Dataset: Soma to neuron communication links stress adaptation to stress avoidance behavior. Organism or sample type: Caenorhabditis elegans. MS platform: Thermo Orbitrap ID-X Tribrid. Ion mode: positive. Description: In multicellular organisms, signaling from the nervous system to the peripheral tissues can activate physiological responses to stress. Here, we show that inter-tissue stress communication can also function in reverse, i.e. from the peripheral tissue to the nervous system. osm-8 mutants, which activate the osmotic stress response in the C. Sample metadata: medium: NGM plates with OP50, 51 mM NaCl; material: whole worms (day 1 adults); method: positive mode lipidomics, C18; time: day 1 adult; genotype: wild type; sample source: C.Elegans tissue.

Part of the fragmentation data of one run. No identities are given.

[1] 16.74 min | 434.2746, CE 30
- major (above 20% of base peak): 59.0604 66.9245 74.0968 88.1124 126.9020

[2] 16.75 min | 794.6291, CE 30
- major (above 20% of base peak): 101.0219 132.1383 184.0729 196.1930

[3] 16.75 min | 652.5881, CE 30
- major (above 20% of base peak): 88.1119 381.3011
- minor (below 20%): 460.4707 511.3465

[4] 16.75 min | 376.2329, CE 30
- major (above 20% of base peak): 88.0935 88.1121 170.2018 266.7394

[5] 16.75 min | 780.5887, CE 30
- major (above 20% of base peak): 118.1224 120.9661 164.0085 176.9923 617.5853 737.5460 780.5820
- minor (below 20%): 83.0860 109.1020 184.0721

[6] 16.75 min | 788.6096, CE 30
- major (above 20% of base peak): 184.0733
- minor (below 20%): 86.0962 124.9996 185.0766

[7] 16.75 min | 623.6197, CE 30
- major (above 20% of base peak): 95.0854 268.2628 325.2738 337.2801 339.2888 589.5174
- minor (below 20%): 138.8572 286.2745 327.2952

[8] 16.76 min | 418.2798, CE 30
- major (above 20% of base peak): 88.1117 110.1041 110.1357 195.8049 242.1838

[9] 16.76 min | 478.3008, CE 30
- major (above 20% of base peak): 88.1119
- minor (below 20%): 59.0599 67.9500 284.9815

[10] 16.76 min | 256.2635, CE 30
- major (above 20% of base peak): 256.2627
- minor (below 20%): 58.8368 72.8564 86.8249 91.1891 116.8616 122.5574

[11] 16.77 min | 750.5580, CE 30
- major (above 20% of base peak): 88.1119
- minor (below 20%): 140.8269 153.2003 286.2349 360.1569 532.7441 665.6044 684.9071

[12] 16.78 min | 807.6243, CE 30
- major (above 20% of base peak): 145.3942 184.0728 200.5405
- minor (below 20%): 108.5031 148.2249 181.3485 187.4279 217.6426

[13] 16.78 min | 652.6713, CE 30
- major (above 20% of base peak): 88.1117 121.1016 133.8561 324.6597 383.6537 395.3160

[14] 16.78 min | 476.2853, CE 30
- major (above 20% of base peak): 59.0604 61.6617

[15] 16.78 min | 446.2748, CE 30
- major (above 20% of base peak): 88.1117 99.6581 115.6367 118.5760 160.2283 243.2609 446.2729

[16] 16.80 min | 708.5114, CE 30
- major (above 20% of base peak): 495.2639 551.3284 566.5602 607.3956
- minor (below 20%): 258.8303 475.3523 514.6060 663.4529 708.5059

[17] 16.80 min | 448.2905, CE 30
- major (above 20% of base peak): 88.1122 172.9772 330.2708 435.6058

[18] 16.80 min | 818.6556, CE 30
- major (above 20% of base peak): 184.0733
- minor (below 20%): 86.0963 124.9996 185.0766

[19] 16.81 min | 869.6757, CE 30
- major (above 20% of base peak): 102.1350 128.9691 509.8534 643.1260

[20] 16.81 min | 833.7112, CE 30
- major (above 20% of base peak): 102.1274 591.5753
- minor (below 20%): 184.0737 654.9293 780.9144 813.1610

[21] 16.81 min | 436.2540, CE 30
- major (above 20% of base peak): 149.0235 167.0339
- minor (below 20%): 130.1073 330.9133

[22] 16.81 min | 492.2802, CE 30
- major (above 20% of base peak): 75.3599 102.1277 177.0893 177.6042 209.4111 214.8566 233.4190

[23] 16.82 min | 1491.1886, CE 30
- major (above 20% of base peak): 591.5724 592.5754 619.5660
- minor (below 20%): 161.8813 184.0731 365.3037 366.3071 389.3109 593.5832 618.5757 1404.3118

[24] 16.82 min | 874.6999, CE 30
- major (above 20% of base peak): 184.0730
- minor (below 20%): 131.9096 141.9772 454.3000 567.1024 640.9131 816.6446

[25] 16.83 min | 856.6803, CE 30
- major (above 20% of base peak): 184.0729
- minor (below 20%): 152.0275 529.5867 584.9237 818.9750

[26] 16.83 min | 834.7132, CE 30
- major (above 20% of base peak): 102.1273 184.0742 592.5767
- minor (below 20%): 103.1313 346.9350

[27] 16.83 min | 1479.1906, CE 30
- major (above 20% of base peak): 546.3733 591.5741 592.5776 1314.7063 1450.5811

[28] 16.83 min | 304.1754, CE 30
- major (above 20% of base peak): 124.0101 135.6514 186.9855 206.5917

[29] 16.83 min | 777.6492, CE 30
- major (above 20% of base peak): 115.8552 184.0732 606.5528
- minor (below 20%): 94.1004 259.9380

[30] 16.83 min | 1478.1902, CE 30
- major (above 20% of base peak): 184.0730 268.0069 329.0694 500.3519 591.5708 696.7283 858.7081 864.0491
